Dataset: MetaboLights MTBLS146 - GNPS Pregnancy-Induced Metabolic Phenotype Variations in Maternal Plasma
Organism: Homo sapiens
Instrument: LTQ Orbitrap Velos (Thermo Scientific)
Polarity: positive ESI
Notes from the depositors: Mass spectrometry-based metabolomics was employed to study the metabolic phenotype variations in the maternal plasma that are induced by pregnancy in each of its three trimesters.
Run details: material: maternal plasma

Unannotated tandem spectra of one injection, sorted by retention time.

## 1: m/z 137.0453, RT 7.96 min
Mass: 109.123 119.145 95.101 91.068 107.116 123.020
Relative: 100.0 84.1 49.1 25.7 9.7 5.7

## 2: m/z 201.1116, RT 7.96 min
Mass: 183.118 129.065 111.108 158.090 169.083 147.085 154.976 173.156 101.126
Relative: 100.0 94.4 29.2 8.9 8.3 6.5 6.5 6.0 4.9

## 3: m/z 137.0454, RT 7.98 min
Mass: 109.147 119.087 95.126 93.074 81.073 91.040 107.121 129.002 118.153 94.078 120.127
Relative: 100.0 62.0 38.9 26.9 25.3 19.4 13.0 5.7 4.2 4.2 4.1

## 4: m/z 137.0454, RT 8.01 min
Mass: 109.102 119.050 95.071 91.105 106.980 110.105 108.130 123.049
Relative: 100.0 90.0 52.6 28.1 14.4 9.5 8.1 5.6

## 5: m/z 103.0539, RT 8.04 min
Mass: 85.083 84.068 60.068
Relative: 100.0 16.5 8.9

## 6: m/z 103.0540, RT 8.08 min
Mass: 85.056 84.106 74.083 70.932
Relative: 100.0 21.7 14.6 13.9

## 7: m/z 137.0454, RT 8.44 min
Mass: 109.087 119.054 95.114 93.073 91.006 67.062 110.058 120.103 107.043
Relative: 100.0 90.4 44.7 40.0 35.7 14.2 12.3 9.9 9.6

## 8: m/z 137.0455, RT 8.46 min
Mass: 109.149 119.087 95.094 93.081 91.100 81.060 107.113 110.139 117.096
Relative: 100.0 73.3 45.0 35.6 34.8 25.6 20.2 11.6 4.1

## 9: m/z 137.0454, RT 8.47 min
Mass: 109.074 119.069 95.084 93.108 91.053 107.137 110.063 120.057 108.109 79.029
Relative: 100.0 77.3 59.6 47.3 30.6 18.0 17.2 8.5 6.0 5.3

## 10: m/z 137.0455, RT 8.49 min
Mass: 109.063 119.047 95.068 93.036 91.032 81.091 107.077 109.983 67.034 120.109 108.131
Relative: 100.0 74.5 42.6 23.5 23.1 18.3 15.7 14.2 10.5 10.2 5.5

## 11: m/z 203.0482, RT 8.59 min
Mass: 88.078 173.024 175.075 185.040 174.053 157.052 159.045 146.065
Relative: 100.0 44.0 17.5 12.8 12.1 6.6 5.0 4.7

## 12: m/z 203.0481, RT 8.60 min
Mass: 88.096 173.027 175.088 185.011 174.047 146.077 157.055 159.040 160.110
Relative: 100.0 45.2 15.9 14.3 14.2 5.4 5.3 5.0 4.2

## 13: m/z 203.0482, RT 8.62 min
Mass: 88.108 173.014 175.055 185.072 174.053 157.058 159.047 160.093 146.102
Relative: 100.0 50.3 17.1 16.0 12.1 6.7 5.2 4.6 4.2

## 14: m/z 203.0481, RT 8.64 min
Mass: 88.050 172.965 175.042 185.053 174.021 156.992 159.030 160.066 145.993
Relative: 100.0 81.1 18.2 17.2 14.3 11.3 9.2 5.5 5.1

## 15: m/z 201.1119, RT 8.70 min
Mass: 183.094 129.041 111.078 155.039 169.012 156.993 170.979 147.072 173.082 101.059
Relative: 100.0 90.6 25.8 12.0 7.0 6.5 6.4 5.9 5.8 4.0

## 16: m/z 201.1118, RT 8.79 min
Mass: 183.109 129.103 111.108 186.140 184.078 155.021 147.056 169.019 157.025
Relative: 100.0 92.5 27.6 13.4 11.8 9.3 7.0 6.7 4.5

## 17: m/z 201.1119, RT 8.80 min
Mass: 183.107 129.099 186.152 111.085 155.070 169.039 147.182 184.095 157.010 173.075
Relative: 100.0 91.1 46.8 29.4 8.3 7.2 6.4 5.7 5.4 5.0

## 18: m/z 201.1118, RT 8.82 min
Mass: 183.113 129.074 186.132 111.098 169.059 155.000 173.116 147.075 170.968 157.082
Relative: 100.0 87.2 75.5 25.5 7.8 7.1 6.3 5.7 4.8 4.6

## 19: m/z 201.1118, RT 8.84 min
Mass: 186.107 183.101 129.078 111.087 169.036 155.006 173.145 157.018 147.051 170.969
Relative: 100.0 96.2 81.0 26.0 9.9 8.8 7.7 7.0 6.1 4.1

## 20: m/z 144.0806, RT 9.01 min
Mass: 127.059 111.980 100.989 99.060 126.091 84.095 98.062 116.141 100.116 101.986 118.118 113.057
Relative: 100.0 59.9 32.9 28.1 26.4 24.4 24.2 21.3 8.3 7.9 5.6 4.4

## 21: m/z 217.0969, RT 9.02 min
Mass: 145.150 144.178 171.161
Relative: 100.0 36.0 13.7

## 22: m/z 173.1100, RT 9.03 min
Mass: 146.102 141.031 144.093 158.122 156.183 130.072 145.117 159.007 155.082
Relative: 100.0 68.8 59.5 10.6 9.3 9.0 5.3 5.3 4.8

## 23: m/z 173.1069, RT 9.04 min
Mass: 146.106 140.998 144.100 156.158 158.088 130.057 155.032 159.044
Relative: 100.0 58.6 56.7 11.1 10.2 7.7 4.8 4.3

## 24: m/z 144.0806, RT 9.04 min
Mass: 127.098 112.061 84.067 99.128 126.053 101.029 117.002 100.060 102.115 85.030 115.099 113.044 103.002
Relative: 100.0 65.9 48.7 42.0 41.3 40.8 15.7 12.9 9.9 7.9 6.0 5.7 4.2

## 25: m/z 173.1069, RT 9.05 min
Mass: 146.080 140.969 144.076 156.062 158.055 130.127 145.089 155.092 159.078 128.981
Relative: 100.0 60.9 58.3 14.0 10.5 8.2 6.4 5.7 5.1 4.2

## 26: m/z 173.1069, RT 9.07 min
Mass: 146.104 140.987 144.093 156.077 130.046 158.091 128.990 145.182 159.066 155.063 141.942
Relative: 100.0 78.5 56.9 12.0 10.5 10.1 8.6 7.8 7.5 6.4 4.1

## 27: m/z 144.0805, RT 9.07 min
Mass: 127.021 112.044 98.128 126.122 100.974 116.105 99.091 117.144 111.114 100.133 88.091 102.124 113.051 128.134
Relative: 100.0 77.6 53.1 48.5 37.2 34.4 31.7 21.7 16.3 11.0 9.9 6.2 5.9 5.0

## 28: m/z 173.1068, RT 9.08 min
Mass: 141.011 146.126 144.107 129.044 158.084 156.122 130.160 155.054 145.135 159.028 142.043 147.148
Relative: 100.0 93.7 58.5 16.8 11.9 11.3 9.5 9.0 8.5 6.8 5.3 5.1

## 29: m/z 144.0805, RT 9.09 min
Mass: 127.104 112.113 101.085 126.165 84.117 99.069 100.068 102.141 85.088 113.152
Relative: 100.0 72.4 37.4 31.2 28.1 19.8 12.0 8.4 6.8 5.3

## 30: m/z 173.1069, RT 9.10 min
Mass: 141.026 146.117 144.135 129.033 159.031 130.060 156.060 158.105 155.105 145.100
Relative: 100.0 48.2 32.6 21.3 9.5 7.7 7.4 7.1 7.1 6.9
